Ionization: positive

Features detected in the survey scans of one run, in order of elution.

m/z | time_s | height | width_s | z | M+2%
107.002 | 5 | 8.9e0 | 3 | - | -
208.940 | 5 | 7.1e0 | 5 | - | -
236.929 | 7 | 1.0e1 | 4 | - | -
182.954 | 7 | 9.4e0 | 5 | - | -
112.960 | 8 | 1.3e1 | 6 | - | -
142.963 | 9 | 1.3e1 | 4 | - | -
118.947 | 10 | 1.1e1 | 14 | - | -
158.007 | 10 | 2.1e1 | 7 | - | -
114.971 | 10 | 1.6e1 | 8 | - | -
135.951 | 10 | 1.0e1 | 4 | - | -
163.939 | 10 | 8.1e0 | 4 | - | -
107.958 | 11 | 8.3e0 | 5 | - | -
182.967 | 12 | 1.4e1 | 3 | - | -
140.964 | 14 | 8.9e0 | 7 | - | -
139.973 | 15 | 1.9e1 | 3 | - | -
135.954 | 15 | 1.3e1 | 5 | - | -
130.012 | 16 | 1.2e1 | 8 | - | -
146.940 | 16 | 7.1e0 | 4 | - | -
112.958 | 17 | 1.1e1 | 12 | - | -
195.910 | 17 | 1.0e1 | 6 | - | -
111.983 | 17 | 6.9e0 | 6 | - | -
107.957 | 18 | 8.8e0 | 5 | - | -
118.947 | 20 | 1.4e1 | 5 | - | -
135.944 | 20 | 1.1e1 | 6 | - | -
263.856 | 20 | 9.1e0 | 5 | - | -
139.965 | 21 | 1.3e1 | 4 | - | -
114.979 | 21 | 1.0e1 | 4 | - | -
140.993 | 21 | 7.3e0 | 4 | - | -
145.935 | 22 | 2.6e1 | 7 | - | -
107.000 | 23 | 1.3e1 | 10 | - | -
158.005 | 24 | 2.0e1 | 8 | - | -
139.962 | 24 | 9.3e0 | 3 | - | -
128.955 | 25 | 4.4e1 | 29 | - | -
453.756 | 25 | 7.1e0 | 4 | - | -
143.961 | 26 | 2.2e1 | 15 | - | -
107.958 | 26 | 1.0e1 | 9 | - | -
113.968 | 26 | 5.0e1 | 6 | - | -
117.941 | 27 | 2.4e1 | 13 | - | -
241.886 | 27 | 1.3e1 | 4 | - | -
107.952 | 28 | 8.1e0 | 4 | - | -
159.966 | 28 | 9.1e0 | 10 | - | -
118.951 | 29 | 1.0e1 | 4 | - | -
163.944 | 29 | 7.1e0 | 9 | - | -
142.968 | 30 | 1.4e1 | 5 | - | -
158.006 | 30 | 1.6e1 | 4 | - | -
114.974 | 30 | 1.3e1 | 9 | - | -
102.019 | 30 | 9.1e0 | 4 | - | -
130.970 | 31 | 4.7e1 | 11 | - | -
111.975 | 33 | 7.2e0 | 4 | - | -
118.946 | 33 | 1.5e1 | 5 | - | -
102.014 | 35 | 8.1e0 | 5 | - | -
241.879 | 37 | 1.4e1 | 6 | - | -
139.965 | 37 | 1.4e1 | 9 | - | -
130.971 | 37 | 4.8e1 | 10 | - | -
113.967 | 37 | 4.3e1 | 5 | - | -
128.956 | 38 | 4.2e1 | 6 | - | -
195.910 | 38 | 8.8e0 | 3 | - | -
102.017 | 39 | 9.0e0 | 4 | - | -
118.948 | 40 | 1.7e1 | 4 | - | -
129.145 | 41 | 2.7e1 | 4 | - | -
203.920 | 42 | 2.2e1 | 4 | - | -
156.016 | 42 | 1.7e1 | 4 | - | -
116.992 | 42 | 2.3e1 | 3 | - | -
228.964 | 42 | 9.1e0 | 4 | - | -
107.962 | 42 | 8.1e0 | 4 | - | -
702.726 | 43 | 5.7e1 | 3 | - | -
412.898 | 43 | 5.2e1 | 3 | - | -
123.044 | 43 | 4.2e1 | 4 | - | -
216.907 | 43 | 4.1e1 | 3 | - | -
133.003 | 43 | 3.4e1 | 3 | - | -
450.879 | 43 | 3.3e1 | 3 | - | -
476.759 | 43 | 3.0e1 | 3 | - | -
331.833 | 43 | 3.0e1 | 5 | - | -
611.830 | 43 | 2.6e1 | 2 | - | -
153.037 | 43 | 2.6e1 | 3 | - | -
513.778 | 43 | 2.3e1 | 3 | - | -
815.696 | 43 | 1.3e1 | 4 | - | -
105.969 | 43 | 1.0e1 | 4 | - | -
269.940 | 43 | 5.6e1 | 2 | - | -
446.799 | 43 | 5.1e1 | 3 | - | -
525.873 | 43 | 4.2e1 | 3 | - | -
117.950 | 43 | 3.8e1 | 4 | - | -
327.884 | 43 | 3.5e1 | 3 | - | -
452.879 | 43 | 3.3e1 | 4 | - | -
105.010 | 43 | 3.3e1 | 3 | - | -
265.924 | 43 | 2.7e1 | 3 | - | -
302.882 | 43 | 2.5e1 | 3 | - | -
149.956 | 43 | 2.2e1 | 4 | - | -
901.696 | 43 | 1.7e1 | 3 | - | -
110.684 | 43 | 1.6e1 | 3 | - | -
873.715 | 43 | 1.5e1 | 2 | - | -
100.030 | 44 | 5.1e1 | 4 | - | -
296.930 | 44 | 4.2e1 | 4 | - | -
233.919 | 44 | 2.8e1 | 3 | - | -
328.884 | 44 | 2.4e1 | 4 | - | -
222.900 | 44 | 1.7e1 | 3 | - | -
100.936 | 44 | 9.1e0 | 4 | - | -
594.740 | 51 | 1.8e1 | 4 | - | -
300.051 | 52 | 1.7e1 | 3 | - | -
134.055 | 52 | 5.4e1 | 3 | - | -
